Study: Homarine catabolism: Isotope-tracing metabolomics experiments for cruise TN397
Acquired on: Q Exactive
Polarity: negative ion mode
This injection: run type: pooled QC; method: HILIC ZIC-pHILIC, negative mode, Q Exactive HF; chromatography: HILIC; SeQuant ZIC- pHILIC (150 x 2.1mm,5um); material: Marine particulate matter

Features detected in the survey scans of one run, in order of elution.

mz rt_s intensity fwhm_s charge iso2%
204.0886 323 1.1e5 38 - -
110.0713 323 1.0e5 13 - -
178.0615 323 9.6e4 33 - -
78.9177 323 6.8e4 24 - -
189.0887 323 6.7e4 5 - -
154.0614 323 6.2e4 17 - -
123.0302 323 5.3e4 5 - -
117.0195 324 9.9e4 11 - -
101.0345 324 5.5e4 54 - -
135.0383 325 5.2e4 7 - -
61.0270 325 9.8e4 13 - -
61.0045 325 7.6e4 5 - -
243.0999 325 5.5e4 36 - -
154.9465 326 9.8e4 57 - -
61.0430 326 6.1e4 60 - -
213.0891 327 1.2e5 10 - -
169.0513 327 1.0e5 9 - -
336.3276 327 6.8e4 59 - -
164.0652 327 6.4e4 9 - -
126.0662 327 6.1e4 16 - -
179.0568 327 5.9e4 9 - -
311.1691 327 4.9e4 5 - -
211.9115 328 8.9e4 5 - -
82.9598 328 6.8e4 35 - -
94.9306 328 6.4e4 13 - -
140.9854 329 9.8e4 40 - -
78.9657 329 7.4e4 37 - -
82.0286 330 5.3e5 25 - -
158.0464 330 1.5e5 15 - -
147.0556 330 6.4e4 17 - -
230.1047 330 5.3e4 27 - -
119.0350 332 5.0e4 5 - -
93.0196 333 7.4e4 21 - -
176.0934 333 6.1e4 18 - -
159.0303 333 5.4e4 16 - -
170.0465 333 4.9e4 26 - -
172.9572 334 2.2e5 49 - -
191.0569 334 5.8e4 17 - -
97.0032 334 5.1e4 17 - -
214.0810 335 1.0e5 29 - -
117.0910 335 6.4e4 84 - -
159.0767 335 6.2e4 51 - -
61.0367 336 1.1e5 10 - -
101.0233 336 1.0e5 94 - -
61.0270 336 9.5e4 29 - -
215.0931 337 5.2e4 12 - -
213.0891 338 1.1e5 12 - -
200.0573 338 6.3e4 33 - -
132.0193 338 6.2e4 13 - -
116.0343 338 6.1e4 24 - -
122.0543 338 6.0e4 12 - -
110.0713 338 5.6e4 8 - -
82.0286 339 5.6e5 8 - -
122.0349 339 4.2e5 11 - -
134.0588 339 1.0e5 9 - -
180.0772 339 6.1e4 15 - -
199.1699 340 7.9e4 43 - -
227.2016 340 5.3e4 16 - -
211.0975 340 4.9e4 12 - -
178.0728 342 7.6e4 32 - -
147.0555 342 6.2e4 6 - -
221.1544 342 5.6e4 68 - -
152.0821 342 5.4e4 18 - -
79.9562 344 5.7e4 9 - -
76.9868 346 4.2e5 5 - -
119.0352 346 8.3e4 18 - -
119.0434 346 6.1e4 8 - -
176.0935 346 5.7e4 5 - -
227.1048 346 5.6e4 30 - -
132.0386 346 5.6e4 11 - -
237.0891 346 5.3e4 4 - -
137.0539 347 5.3e4 6 - -
115.0138 347 4.9e4 17 - -
96.0444 348 5.5e4 35 - -
107.0369 349 1.5e5 41 - -
96.0192 349 6.2e4 40 - -
115.0058 349 6.0e4 32 - -
119.0478 349 5.3e4 13 - -
237.1243 350 4.2e5 410 - -
82.9598 350 5.7e4 7 - -
61.0045 351 6.7e4 7 - -
136.9475 352 5.3e4 26 - -
165.0186 352 5.3e4 17 - -
61.0367 357 7.7e4 17 - -
171.1383 357 6.8e4 50 - -
78.9657 359 6.8e4 18 - -
61.0043 359 5.4e4 7 - -
173.0826 361 6.5e5 4 - -
133.0397 361 5.5e5 4 - -
116.0243 361 5.4e5 8 - -
200.0937 361 5.1e5 4 - -
89.0133 361 4.9e5 15 - -
202.0730 361 4.9e5 4 - -
161.0460 361 4.8e5 4 - -
184.0623 361 4.5e5 4 - -
160.0508 361 4.4e5 5 - -
216.0888 361 4.2e5 4 - -
179.0568 361 4.1e5 4 - -
187.0620 361 4.0e5 4 - -
173.0462 361 3.6e5 4 - -
119.0604 361 3.5e5 8 - -
164.0822 361 3.1e5 5 - -
178.0616 361 3.0e5 3 - -
94.0287 361 3.0e5 7 - -
185.0827 361 3.0e5 4 - -
117.0196 361 2.9e5 5 - -
183.0669 361 2.9e5 4 - -
158.0715 361 2.8e5 4 - -
139.0503 361 2.8e5 5 - -
201.0776 361 2.7e5 4 - -
174.0666 361 2.6e5 5 - -
188.0572 361 2.6e5 5 - -
127.0503 361 2.5e5 6 - -
243.0998 361 2.4e5 4 - -
110.0713 361 2.3e5 3 - -
178.0728 361 2.3e5 4 - -
203.0934 361 2.2e5 5 - -
176.0823 361 2.2e5 5 - -
156.0559 361 2.2e5 7 - -
150.0300 361 2.2e5 7 - -
230.1046 361 2.2e5 5 - -
218.1044 361 2.1e5 5 - -
210.0782 361 2.1e5 5 - -
117.0447 361 2.0e5 6 - -
139.0614 361 1.9e5 5 - -
142.0401 361 1.9e5 8 - -
159.0303 361 1.9e5 5 - -
239.1052 361 1.9e5 5 - -
143.0354 361 1.9e5 6 - -
155.0354 361 1.9e5 4 - -
169.0512 361 1.9e5 4 - -
115.0291 361 1.8e5 4 - -
196.0624 361 1.7e5 9 - -
119.0478 361 1.7e5 7 - -
229.0842 361 1.6e5 4 - -
182.0464 361 1.6e5 4 - -
215.0935 361 1.5e5 5 - -
135.9700 361 1.5e5 27 - -
217.0727 361 1.5e5 3 - -
149.0541 361 1.4e5 7 - -
237.0890 361 1.4e5 8 - -
172.0510 361 1.3e5 6 - -
123.0382 361 1.1e5 3 - -
224.0940 361 1.1e5 10 - -
200.0573 361 1.1e5 7 - -
93.0276 361 1.1e5 27 - -
92.0130 361 1.1e5 6 - -
199.0620 361 1.0e5 6 - -
153.0661 361 9.6e4 5 - -
175.0982 361 9.1e4 5 - -
103.0290 361 8.2e4 5 - -
96.0442 361 7.5e4 7 - -
140.9852 361 6.0e4 13 - -
112.0395 362 1.5e5 5 - -
199.1699 362 6.4e4 19 - -
105.9823 363 8.2e4 8 - -
248.7662 363 7.9e4 28 - -
249.1776 363 7.4e4 5 - -
239.1399 364 7.6e4 97 - -
152.0378 364 7.5e4 17 - -
119.0352 364 7.0e4 4 - -
117.0546 364 6.0e4 8 - -
94.9307 365 5.0e4 8 - -
129.0547 366 5.5e4 37 - -
61.0012 366 3.2e5 6 - -
202.0730 370 6.4e5 4 - -
94.0399 370 6.3e5 4 - -
121.0397 370 6.1e5 4 - -
161.0460 370 5.9e5 4 - -
111.0189 370 5.9e5 4 - -
112.0397 370 5.7e5 4 - -
139.0504 370 5.6e5 4 - -
140.0456 370 5.6e5 4 - -
113.0345 370 5.4e5 4 - -
98.0348 370 5.4e5 4 - -
189.0776 370 5.4e5 4 - -
152.0457 370 5.3e5 4 - -
172.0622 370 5.2e5 4 - -
96.9590 370 5.2e5 4 - -
133.0397 370 5.2e5 4 - -
119.0240 370 5.0e5 4 - -
99.0188 370 5.0e5 5 - -
216.0888 370 4.9e5 4 - -
178.0615 370 4.8e5 4 - -
94.0036 370 4.5e5 4 - -
86.0236 370 4.4e5 132 - -
135.0554 370 4.4e5 4 - -
184.0622 370 4.4e5 4 - -
191.0933 370 4.3e5 4 - -
151.0616 370 4.3e5 4 - -
146.0350 370 4.3e5 4 - -
80.0242 370 4.1e5 4 - -
204.0886 370 4.1e5 4 - -
161.0825 370 4.0e5 4 - -
166.0615 370 4.0e5 6 - -
162.0776 370 3.9e5 4 - -
126.0298 370 3.9e5 4 - -
165.0774 370 3.9e5 4 - -
225.0892 370 3.9e5 4 - -
127.0502 370 3.8e5 4 - -
